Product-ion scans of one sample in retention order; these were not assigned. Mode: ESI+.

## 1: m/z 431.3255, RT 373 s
m/z	RelativeIntensity
158.1046	316
227.1799	383
271.2049	312
393.3633	342
411.3574	473
428.2687	319
429.2829	308
429.3209	999
429.3761	590
431.3307	413

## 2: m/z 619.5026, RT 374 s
m/z	RelativeIntensity
161.1325	598
167.1029	563
234.1926	471
281.1694	464
322.2486	535
325.2111	598
333.2004	528
349.1709	479
561.3849	654
617.4020	999

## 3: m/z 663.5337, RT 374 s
m/z	RelativeIntensity
171.1075	712
184.0725	488
185.0810	464
211.0963	468
227.1261	999
363.2917	416
410.3215	376
547.3444	448
661.3861	496
661.4333	688

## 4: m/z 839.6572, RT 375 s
m/z	RelativeIntensity
110.1047	661
177.1301	689
184.0744	907
227.1275	633
707.5041	584
836.4979	724
837.4400	879
837.4991	528
837.5245	612
837.5366	999

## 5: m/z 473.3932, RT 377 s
m/z	RelativeIntensity
121.0642	908
151.1087	804
167.0861	701
170.1070	727
177.1234	701
179.0686	701
235.1437	713
241.1985	999
443.9087	765
471.2914	713

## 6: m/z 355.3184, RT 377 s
m/z	RelativeIntensity
97.0753	741
105.0664	693
111.0837	741
117.0748	725
161.0573	741
234.1446	966
243.8773	677
267.1126	741
306.6926	999
353.3286	822

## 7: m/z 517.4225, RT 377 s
m/z	RelativeIntensity
111.0816	462
133.0698	512
147.0878	479
161.0951	454
221.1102	479
245.1366	454
445.2504	462
515.2855	611
515.3302	462
515.3661	999

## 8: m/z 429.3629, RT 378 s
m/z	RelativeIntensity
94.0255	790
105.0378	999
105.0704	820
141.0565	775
149.1618	924
160.2078	834
174.0955	909
269.2030	850
390.2996	909
410.3990	834

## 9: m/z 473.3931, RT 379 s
m/z	RelativeIntensity
121.1000	999
145.1072	749
149.0647	624
178.1304	590
193.1658	681
197.0728	908
227.1231	590
279.1298	613
339.8975	613
359.1872	840

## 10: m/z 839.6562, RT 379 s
m/z	RelativeIntensity
109.1021	515
157.1014	606
182.1203	574
185.1309	618
333.2457	522
541.3193	548
677.4302	529
835.4824	702
837.4800	941
837.5273	999

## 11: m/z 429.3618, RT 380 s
m/z	RelativeIntensity
93.0598	733
95.0830	622
107.0855	822
147.1171	999
157.0992	755
169.1020	633
175.1542	911
201.1241	622
209.0490	622
344.1924	588

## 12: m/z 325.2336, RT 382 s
m/z	RelativeIntensity
93.0657	592
103.0560	671
135.1121	592
143.0814	671
161.1277	552
172.1200	618
181.0161	513
184.9650	513
269.1394	999
270.1399	552

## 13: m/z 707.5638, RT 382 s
m/z	RelativeIntensity
125.0023	526
177.0676	500
184.0731	999
193.0977	377
325.1956	422
355.2787	536
407.2658	599
519.3240	395
703.4072	645
705.4340	450

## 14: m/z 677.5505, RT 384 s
m/z	RelativeIntensity
125.0030	390
157.0999	410
159.1170	371
173.1298	480
181.0989	363
184.0730	999
205.1318	382
211.0961	792
376.2479	402
675.4344	823

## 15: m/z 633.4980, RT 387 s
m/z	RelativeIntensity
135.0811	453
147.0802	406
149.0966	448
213.1690	392
239.0839	350
317.1690	448
319.1778	420
618.3894	406
630.4139	383
631.4142	999

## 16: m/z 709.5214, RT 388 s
m/z	RelativeIntensity
184.0732	36
227.1276	31
253.1362	28
295.2157	30
355.2766	42
356.2839	40
437.2122	29
521.3390	44
706.4448	33
707.4907	999

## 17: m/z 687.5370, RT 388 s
m/z	RelativeIntensity
125.0960	302
171.1014	438
227.1299	999
245.1421	300
397.2187	265
415.2374	604
481.3524	251
651.4452	228
684.4449	286
685.4180	620

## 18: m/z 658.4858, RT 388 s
m/z	RelativeIntensity
121.0997	758
153.0923	557
171.0996	723
172.1085	586
227.1277	999
319.2252	597
355.2763	643
387.2338	591
429.3770	586
655.3628	528

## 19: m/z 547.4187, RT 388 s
m/z	RelativeIntensity
171.1018	833
227.1285	478
311.2557	999
339.3018	426
350.2952	346
359.1902	327
488.3646	341
529.3421	331
545.2753	393
545.3592	895

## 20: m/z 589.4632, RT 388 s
m/z	RelativeIntensity
233.1591	304
311.2576	367
391.2225	328
409.3469	512
427.3482	309
459.3314	352
475.2924	381
571.3624	309
587.3677	666
587.3893	999

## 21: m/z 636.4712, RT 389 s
m/z	RelativeIntensity
184.0707	259
267.1563	200
293.2163	238
317.1707	594
355.2785	223
633.3263	718
633.4309	999
634.3339	400
634.4050	470
634.4384	685

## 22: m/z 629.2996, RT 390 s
m/z	RelativeIntensity
105.0339	402
105.0692	255
119.0856	351
147.1140	239
251.1447	255
261.1103	999
267.1639	340
317.1685	467
409.1265	463
507.1994	396

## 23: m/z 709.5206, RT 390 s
m/z	RelativeIntensity
125.0957	182
171.1016	227
191.1053	175
227.1303	278
351.2263	148
365.1356	153
437.2104	325
521.3369	203
706.4412	170
707.4920	999

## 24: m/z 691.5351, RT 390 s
m/z	RelativeIntensity
111.0813	397
133.1016	348
184.0701	999
199.1022	375
227.1276	571
245.1438	366
355.2806	611
503.2968	357
688.4370	419
689.4448	513

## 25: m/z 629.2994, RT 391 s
m/z	RelativeIntensity
105.0345	185
261.1105	999
262.1144	403
267.1603	309
317.1743	185
321.2396	185
409.1277	894
410.1314	227
507.1965	546
592.3906	173

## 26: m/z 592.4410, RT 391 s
m/z	RelativeIntensity
149.0985	281
235.0945	336
249.1015	275
307.1823	275
551.3344	927
552.3333	999
553.3457	330
554.3851	275
589.3943	944
590.3839	638

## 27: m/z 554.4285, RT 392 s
m/z	RelativeIntensity
125.0921	254
222.0778	234
227.1278	302
259.1534	305
262.1918	218
313.2810	276
369.2787	254
537.3727	289
551.3384	999
552.3449	886

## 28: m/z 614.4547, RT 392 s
m/z	RelativeIntensity
95.0831	682
197.1308	711
251.1314	797
277.1761	711
299.2580	721
323.2303	816
335.2243	759
389.2470	672
408.2932	740
611.3826	999

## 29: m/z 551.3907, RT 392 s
m/z	RelativeIntensity
123.0773	322
131.0921	454
235.1037	212
274.1979	209
311.2606	311
330.3742	216
489.7899	216
548.3611	523
548.8529	300
549.3791	999

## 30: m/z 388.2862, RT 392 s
m/z	RelativeIntensity
93.0695	418
106.0649	372
119.0853	523
121.0994	424
158.0979	343
176.1042	999
194.1170	610
195.1166	424
234.1504	331
276.1176	836

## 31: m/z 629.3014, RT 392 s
m/z	RelativeIntensity
105.0325	94
189.0156	81
261.1104	999
262.1132	122
333.1693	118
409.1253	774
410.1299	166
507.2025	206
508.2039	105
627.3899	165

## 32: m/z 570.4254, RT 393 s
m/z	RelativeIntensity
109.1028	473
183.0983	444
227.1279	404
297.2554	491
371.2179	485
388.2429	456
567.3629	999
567.3983	566
568.3561	577
568.3811	595

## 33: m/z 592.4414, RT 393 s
m/z	RelativeIntensity
125.0976	227
311.2588	760
409.3601	260
551.3327	999
552.3406	297
553.3484	481
555.3627	254
589.3935	784
590.3836	509
590.4388	345

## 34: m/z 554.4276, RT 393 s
m/z	RelativeIntensity
109.0993	717
163.1139	386
200.1132	332
245.1379	376
302.1952	356
365.2287	381
535.3948	786
551.3367	930
551.3896	638
552.3424	999

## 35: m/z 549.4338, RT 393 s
m/z	RelativeIntensity
131.0883	166
133.0972	214
142.0738	112
189.0603	118
287.2241	114
391.2035	118
405.2305	122
451.2872	116
546.3472	232
547.3600	999

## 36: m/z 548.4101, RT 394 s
m/z	RelativeIntensity
109.0972	120
137.0979	130
191.1009	130
245.1351	134
249.1079	120
263.1265	224
421.2555	120
545.3497	999
546.3517	569
546.4164	134

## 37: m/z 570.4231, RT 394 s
m/z	RelativeIntensity
123.0814	604
211.1014	514
233.1079	548
241.1266	458
267.1586	562
319.2789	451
359.2209	500
567.3405	874
567.3801	999
568.3863	715

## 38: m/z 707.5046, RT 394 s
m/z	RelativeIntensity
105.0703	190
133.1017	190
184.0696	260
437.2244	333
507.3419	195
519.3322	299
521.3450	197
523.3406	193
704.5132	204
705.4296	999

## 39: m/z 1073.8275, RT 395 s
m/z	RelativeIntensity
181.0857	844
235.1312	912
399.2125	766
466.3180	718
501.2904	688
545.3563	863
546.3590	737
661.4684	659
885.4949	698
1071.6333	999

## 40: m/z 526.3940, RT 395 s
m/z	RelativeIntensity
123.1191	754
137.1327	999
139.0723	724
189.1604	872
191.1026	872
207.1357	656
319.1293	656
465.2988	764
491.3687	666
524.3392	774

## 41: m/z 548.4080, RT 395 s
m/z	RelativeIntensity
233.1106	265
249.1054	233
251.1176	193
267.1138	202
321.2299	233
339.2804	222
415.3194	242
509.3301	202
545.3450	999
546.3470	961

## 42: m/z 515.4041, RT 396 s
m/z	RelativeIntensity
121.0998	293
144.0787	327
171.1000	375
227.1266	466
253.0825	375
397.2730	528
497.3433	360
512.3307	365
512.3619	341
513.3403	999

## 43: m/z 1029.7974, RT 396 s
m/z	RelativeIntensity
125.0921	739
139.0395	684
285.1496	786
319.1897	786
425.2214	768
559.3195	675
664.4286	777
1025.5913	999
1027.5793	675
1027.6246	648

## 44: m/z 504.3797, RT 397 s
m/z	RelativeIntensity
133.1028	554
153.0858	565
233.1151	999
273.1759	463
274.1911	497
293.2063	582
469.3291	400
485.3694	405
502.3276	999
502.3708	405

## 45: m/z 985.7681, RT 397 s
m/z	RelativeIntensity
209.0835	660
227.1309	650
389.2702	999
511.3080	839
519.2976	763
531.3618	772
982.5744	669
983.4800	820
983.5712	707
983.6197	810

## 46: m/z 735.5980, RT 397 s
m/z	RelativeIntensity
123.0463	286
163.1405	253
361.2221	266
390.2438	253
391.2365	338
418.2261	289
545.3407	408
547.3541	316
621.3937	269
733.4577	999

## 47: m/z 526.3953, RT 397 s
m/z	RelativeIntensity
121.0975	490
133.1062	697
168.1050	479
191.1750	502
329.2064	585
431.2870	479
507.3663	544
523.3627	999
524.3725	733
524.8439	597

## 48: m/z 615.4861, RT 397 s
m/z	RelativeIntensity
125.0974	745
273.0891	716
317.1719	849
343.2087	613
347.2217	632
502.3231	632
545.3415	764
612.3884	698
613.3859	839
613.4310	999

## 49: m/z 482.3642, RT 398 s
m/z	RelativeIntensity
119.0861	464
125.0938	547
159.1207	410
197.0721	387
201.1606	410
251.1221	535
291.2248	452
295.2310	405
479.3214	999
480.3368	607

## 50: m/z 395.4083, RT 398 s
m/z	RelativeIntensity
91.0519	452
95.0830	542
118.0769	533
119.0863	426
145.1018	999
157.1042	623
159.1187	788
160.1194	461
199.1482	421
213.1599	506

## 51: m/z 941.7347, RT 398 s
m/z	RelativeIntensity
229.1175	702
233.1265	752
265.1076	692
427.2041	752
487.3069	821
517.3245	811
567.2916	821
630.4141	722
938.5798	999
939.6290	870

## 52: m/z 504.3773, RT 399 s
m/z	RelativeIntensity
125.0175	405
273.1765	493
274.1792	480
293.2031	689
348.2518	386
407.2465	386
443.3050	430
451.3548	525
501.3763	443
502.3210	999

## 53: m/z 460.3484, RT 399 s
m/z	RelativeIntensity
109.0973	999
111.0804	708
121.1000	859
147.1022	697
236.1142	743
241.2199	732
341.2590	685
441.3153	894
442.3273	674
458.3675	906

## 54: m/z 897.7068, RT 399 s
m/z	RelativeIntensity
109.0994	764
167.1065	892
227.1271	735
399.2365	705
506.3343	833
526.3143	715
893.5624	980
894.5533	784
895.5147	833
895.5659	999

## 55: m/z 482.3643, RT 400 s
m/z	RelativeIntensity
121.0989	672
197.0840	721
199.1451	565
230.1060	582
263.2378	573
305.2870	770
321.2346	582
431.0525	582
479.3339	999
480.3411	704

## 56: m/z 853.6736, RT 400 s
m/z	RelativeIntensity
163.1128	458
184.0727	431
199.1103	431
227.1322	486
281.1601	715
383.2031	404
525.3065	437
693.5001	431
850.5051	431
851.5350	999

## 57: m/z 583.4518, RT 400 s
m/z	RelativeIntensity
97.9805	185
125.0969	239
127.8393	179
203.1091	220
227.1293	198
237.1635	185
291.8734	182
547.3848	245
580.3904	396
581.3737	999

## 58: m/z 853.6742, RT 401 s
m/z	RelativeIntensity
184.0713	537
199.1045	299
227.1262	494
235.0976	277
311.2518	270
373.2742	274
467.3071	331
519.3978	288
523.3207	306
851.5273	999

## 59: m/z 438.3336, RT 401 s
m/z	RelativeIntensity
144.0765	407
190.1364	407
223.1014	548
243.0267	474
245.8996	414
292.8456	400
321.2020	548
421.2895	503
435.3033	999
436.2990	644

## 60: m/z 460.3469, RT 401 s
m/z	RelativeIntensity
107.0874	605
111.0835	727
145.1010	771
177.1602	754
415.3690	674
427.3546	684
443.3454	674
457.2969	674
458.3173	999
458.8035	692

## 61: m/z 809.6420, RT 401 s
m/z	RelativeIntensity
184.0709	999
227.1202	227
267.1569	298
291.2009	227
325.1613	304
463.2997	187
493.3502	255
806.5469	233
807.5135	437
807.5493	355

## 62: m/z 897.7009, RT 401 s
m/z	RelativeIntensity
121.0977	611
273.2045	546
453.2704	546
567.3293	510
893.6038	589
894.5511	525
894.6119	589
895.5432	618
895.5874	999
895.6879	510

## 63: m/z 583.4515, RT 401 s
m/z	RelativeIntensity
153.0925	280
175.0807	289
211.0967	302
231.1718	362
299.1370	312
423.3335	344
576.0205	302
580.3554	811
580.3862	816
581.3853	999

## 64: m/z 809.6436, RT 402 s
m/z	RelativeIntensity
125.0041	492
127.0737	467
184.0729	999
227.1277	586
479.2411	497
543.3062	620
805.4460	615
805.6325	492
806.5416	399
807.5253	773

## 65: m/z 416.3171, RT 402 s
m/z	RelativeIntensity
161.0721	474
163.1487	432
172.1747	500
185.1380	432
199.1103	457
207.1830	415
318.1781	466
365.3385	423
379.3362	432
413.3428	999

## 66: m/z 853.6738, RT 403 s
m/z	RelativeIntensity
184.0715	403
189.1231	407
232.1370	426
331.1878	440
429.2726	431
481.3165	502
667.4498	355
849.5140	360
851.5226	625
851.5430	999

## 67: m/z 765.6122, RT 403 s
m/z	RelativeIntensity
111.0438	687
159.1122	702
607.3488	717
763.4459	687
763.5009	999

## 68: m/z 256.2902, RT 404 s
m/z	RelativeIntensity
102.0873	773
115.0523	754
141.0116	810
150.1324	792
156.9101	735
164.9848	829
167.1425	792
183.0096	754
227.1443	848
240.1432	999

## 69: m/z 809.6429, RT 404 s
m/z	RelativeIntensity
177.0889	329
184.0721	999
185.0738	371
187.8320	242
215.1377	238
227.1263	299
438.2119	273
725.4925	246
806.5210	318
807.5113	624

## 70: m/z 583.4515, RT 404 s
m/z	RelativeIntensity
119.0914	211
197.0790	227
262.2628	211
307.1487	246
447.3000	239
479.4071	207
580.3876	236
580.4220	357
581.3787	999
581.4553	297

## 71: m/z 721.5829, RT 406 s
m/z	RelativeIntensity
227.1338	225
337.2040	245
377.2242	388
419.2381	222
437.2267	234
471.2170	245
493.3476	210
563.3044	210
607.3663	234
719.4504	999

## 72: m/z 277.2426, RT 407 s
m/z	RelativeIntensity
67.9278	166
97.1162	132
123.0751	121
134.0588	373
135.0605	126
150.0529	365
151.0625	999
166.0849	713
167.0826	255
213.0762	118

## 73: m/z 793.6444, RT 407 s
m/z	RelativeIntensity
184.0742	419
261.1205	258
465.3487	537
467.3369	307
511.3421	404
789.5045	291
790.4759	279
790.5215	300
791.4594	270
791.5280	999

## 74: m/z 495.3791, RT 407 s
m/z	RelativeIntensity
98.9759	229
107.0855	224
167.0685	402
205.0916	233
209.0807	275
211.0956	500
285.2396	474
477.3396	279
492.3564	233
493.3488	999

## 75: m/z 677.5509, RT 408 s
m/z	RelativeIntensity
121.0668	292
209.0806	299
261.1803	328
347.2623	299
349.2725	926
351.2794	292
353.2670	317
375.2161	321
674.3988	292
675.4293	999

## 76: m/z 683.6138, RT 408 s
m/z	RelativeIntensity
145.1011	38
249.1010	39
349.2752	52
353.2663	999
354.2689	269
355.2725	57
493.3414	53
679.4752	45
681.4296	61
681.4716	127

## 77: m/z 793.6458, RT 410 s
m/z	RelativeIntensity
125.0971	450
184.0749	623
262.2200	490
435.3025	583
437.2832	514
450.3035	445
789.4697	544
789.5263	470
791.4612	554
791.5070	999

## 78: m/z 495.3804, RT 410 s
m/z	RelativeIntensity
109.0989	285
141.0533	190
223.1541	196
241.1387	213
285.2409	217
345.6726	203
355.3032	200
413.3246	505
492.3310	694
493.3210	999

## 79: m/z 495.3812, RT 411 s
m/z	RelativeIntensity
121.1018	257
142.0735	253
183.0656	302
193.0868	426
239.2462	266
245.1437	253
413.3215	617
414.3329	302
455.2191	289
493.3290	999

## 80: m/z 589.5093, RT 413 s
m/z	RelativeIntensity
115.0395	310
211.1130	336
215.1423	358
317.1718	999
318.1780	363
318.2174	374
411.3666	762
412.3742	479
492.3284	342
587.3863	736

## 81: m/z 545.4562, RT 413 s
m/z	RelativeIntensity
139.0817	544
173.1337	550
177.0542	435
197.0893	401
201.0819	449
237.0743	462
346.2172	401
489.3762	571
543.3263	999
543.3778	870

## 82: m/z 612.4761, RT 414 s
m/z	RelativeIntensity
203.0520	999
233.1241	308
239.1456	349
261.1121	323
317.0972	268
420.1643	261
423.3222	367
580.2852	250
609.4121	815
610.3956	742

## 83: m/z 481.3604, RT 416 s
m/z	RelativeIntensity
95.0869	500
97.0692	306
149.0984	346
171.1106	413
313.2140	433
313.2798	453
442.3295	392
443.3170	331
443.3526	841
479.3405	999

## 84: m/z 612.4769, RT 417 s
m/z	RelativeIntensity
210.0767	351
278.2131	316
317.1743	763
339.2923	336
357.2060	374
463.3024	439
609.3693	492
609.4077	717
609.4631	328
610.3986	999

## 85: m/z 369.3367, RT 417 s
m/z	RelativeIntensity
123.0792	999
141.0536	714
194.1824	856
215.1446	732
243.0478	696
269.2673	767
298.7890	964
303.2845	821
306.2840	660
309.2702	714

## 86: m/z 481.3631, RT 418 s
m/z	RelativeIntensity
105.0293	627
110.9701	732
123.1189	709
147.0872	883
167.1059	697
182.1303	604
187.1452	604
195.1146	615
230.1142	709
479.3383	999

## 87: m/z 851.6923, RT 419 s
m/z	RelativeIntensity
332.2155	715
349.1975	891
353.1867	823
493.3553	999
538.3878	784
580.7820	725
621.4409	695
675.4389	774
847.6002	940
849.5422	833

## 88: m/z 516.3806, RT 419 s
m/z	RelativeIntensity
159.1167	608
193.1225	790
209.0860	545
213.0757	563
307.2274	554
313.2717	545
453.3310	672
475.3820	563
513.3527	999
514.3366	690

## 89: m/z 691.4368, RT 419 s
m/z	RelativeIntensity
121.1023	267
142.9418	574
147.1137	384
265.0969	267
293.1817	261
345.2043	271
571.4153	999
572.4195	247
689.4382	501
691.4357	852

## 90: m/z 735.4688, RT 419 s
m/z	RelativeIntensity
190.0590	313
249.1023	559
279.1453	317
435.2670	445
436.1966	326
437.2201	370
547.3751	401
615.4396	999
616.4485	559
733.4664	779

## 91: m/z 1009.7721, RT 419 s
m/z	RelativeIntensity
521.3400	539
537.3350	793
608.4191	508
1005.5963	999
1005.6694	857
1006.6352	690
1007.6295	722
1007.6511	515
1007.6738	968
1007.7198	515

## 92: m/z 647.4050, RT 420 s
m/z	RelativeIntensity
123.0770	519
211.0949	384
306.1760	367
347.2160	411
527.3926	411
529.3533	389
597.3066	400
643.4586	405
645.3983	999
645.4048	729

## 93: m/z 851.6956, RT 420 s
m/z	RelativeIntensity
135.1119	635
203.0038	515
227.1258	642
353.2328	658
483.3592	650
611.2981	626
679.4301	603
847.5356	587
848.5320	761
849.5535	999

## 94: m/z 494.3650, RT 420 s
m/z	RelativeIntensity
165.0944	385
183.0623	871
239.0823	547
303.1846	398
309.2742	459
313.2815	945
381.2722	763
459.3230	412
491.3311	999
492.3341	945

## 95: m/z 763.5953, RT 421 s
m/z	RelativeIntensity
245.1547	609
381.2168	710
507.2704	562
686.4109	765
717.5160	718
747.4796	656
759.4859	687
760.4766	695
761.4755	975
761.5093	999

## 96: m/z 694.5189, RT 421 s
m/z	RelativeIntensity
109.0971	386
168.1051	280
283.2652	371
365.1346	310
658.4280	275
691.3585	810
691.4375	719
691.4755	652
692.3790	336
692.4450	999

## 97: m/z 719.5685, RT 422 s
m/z	RelativeIntensity
147.0801	500
401.2288	409
417.2354	489
418.2303	441
419.2399	398
420.2383	500
545.3555	415
715.4836	925
716.4711	606
717.4757	999

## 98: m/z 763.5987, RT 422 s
m/z	RelativeIntensity
171.1078	583
275.1204	500
306.1613	574
367.2091	541
435.3406	508
475.3091	541
483.3852	549
703.4292	533
760.5281	749
761.5106	999

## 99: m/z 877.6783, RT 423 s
m/z	RelativeIntensity
184.0649	427
283.0226	417
455.2670	427
493.2523	433
551.3628	525
595.3295	494
597.3299	474
873.5405	654
875.5780	999
877.6695	999

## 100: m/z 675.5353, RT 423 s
m/z	RelativeIntensity
153.0969	457
211.0931	382
237.1145	431
281.1323	382
419.2172	346
557.3517	337
641.9199	413
661.4471	475
672.4257	586
673.4419	999

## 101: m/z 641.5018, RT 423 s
m/z	RelativeIntensity
46.9717	282
227.1273	363
313.2727	270
345.2003	392
434.3144	291
606.3929	299
637.4495	308
638.4124	460
638.4419	392
639.4165	999

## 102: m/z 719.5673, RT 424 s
m/z	RelativeIntensity
151.1153	474
163.1102	536
227.1275	559
267.1544	536
404.2361	469
449.2476	446
716.4778	525
717.4448	508
717.4850	971
717.5067	999

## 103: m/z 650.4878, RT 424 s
m/z	RelativeIntensity
177.1685	244
227.1225	275
305.1480	248
349.1876	326
385.2647	256
463.3159	311
491.3185	267
523.3388	244
647.4495	999
648.4244	700

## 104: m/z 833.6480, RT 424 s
m/z	RelativeIntensity
135.0866	518
184.0877	999
226.1357	577
228.1467	525
491.3221	600
503.3724	518
551.3420	740
830.6367	525
831.5790	925
831.5999	902

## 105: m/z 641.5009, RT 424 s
m/z	RelativeIntensity
227.1440	303
317.1862	277
347.2245	233
577.4207	259
606.4345	945
606.9352	478
607.9499	241
638.4555	325
638.5109	591
639.4605	999

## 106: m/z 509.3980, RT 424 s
m/z	RelativeIntensity
153.1004	392
175.1689	386
197.0952	822
231.1573	360
253.1221	341
275.1297	556
304.0961	367
313.2899	999
491.3870	449
507.3891	784

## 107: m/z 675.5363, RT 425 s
m/z	RelativeIntensity
195.1144	406
303.1825	372
307.1949	464
419.2579	352
447.3473	377
509.3889	357
641.4791	420
672.4713	439
672.5000	333
673.4974	999

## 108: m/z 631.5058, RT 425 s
m/z	RelativeIntensity
273.1639	218
333.1911	259
389.2745	383
408.3503	256
447.3279	324
505.3746	374
621.4675	259
628.4504	999
628.9543	654
629.4460	849

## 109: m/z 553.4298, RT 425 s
m/z	RelativeIntensity
173.1115	202
177.1775	209
181.1355	255
491.4005	294
492.4178	241
507.3978	539
521.4128	212
535.3997	225
551.4082	999
551.4159	653

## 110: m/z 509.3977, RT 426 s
m/z	RelativeIntensity
113.0741	179
116.0732	179
173.1139	368
197.0910	999
239.2457	189
313.2984	666
314.2994	349
467.3807	198
506.4036	307
507.3833	182

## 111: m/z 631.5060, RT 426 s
m/z	RelativeIntensity
219.0801	252
305.1607	238
331.1656	235
389.2724	232
391.3121	235
447.3226	297
505.3831	213
603.4294	232
628.4449	378
629.4454	999

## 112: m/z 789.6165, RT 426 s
m/z	RelativeIntensity
247.1837	304
389.3045	300
507.3159	415
785.6028	742
786.1022	999
786.6061	922
787.1130	384
787.5073	273
787.5629	307
787.6041	596

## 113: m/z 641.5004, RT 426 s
m/z	RelativeIntensity
139.0817	256
175.2082	232
227.1493	264
361.3057	248
467.3846	311
606.4413	252
621.5003	260
638.4737	385
639.4611	999
639.5014	795

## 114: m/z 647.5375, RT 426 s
m/z	RelativeIntensity
105.0766	297
107.0928	412
261.1268	450
290.2415	357
346.2307	395
347.2472	335
461.3519	379
627.4967	330
631.4523	330
645.4728	999

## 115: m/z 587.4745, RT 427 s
m/z	RelativeIntensity
95.0478	234
261.1154	297
315.1548	230
331.1702	281
387.3294	246
421.2531	285
541.4214	226
584.3848	999
584.8849	960
585.3815	753

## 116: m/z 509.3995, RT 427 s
m/z	RelativeIntensity
171.1184	404
173.1295	449
185.1323	370
197.0808	561
313.2751	640
435.3363	376
441.2224	393
491.3431	376
506.3859	382
507.3492	999

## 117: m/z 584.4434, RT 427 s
m/z	RelativeIntensity
121.0644	631
193.1184	443
209.1145	496
316.1494	496
317.1785	450
421.2543	617
565.4312	523
580.4173	436
581.3825	463
582.3712	999

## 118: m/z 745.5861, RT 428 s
m/z	RelativeIntensity
175.1458	566
184.0719	829
272.2084	547
401.2243	707
417.2198	622
463.2567	886
645.5444	603
674.4628	547
742.5146	547
743.4800	999

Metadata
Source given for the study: LapTop
Instrument: maXis
Study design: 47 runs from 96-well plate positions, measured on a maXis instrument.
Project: LapTop v2
Accession: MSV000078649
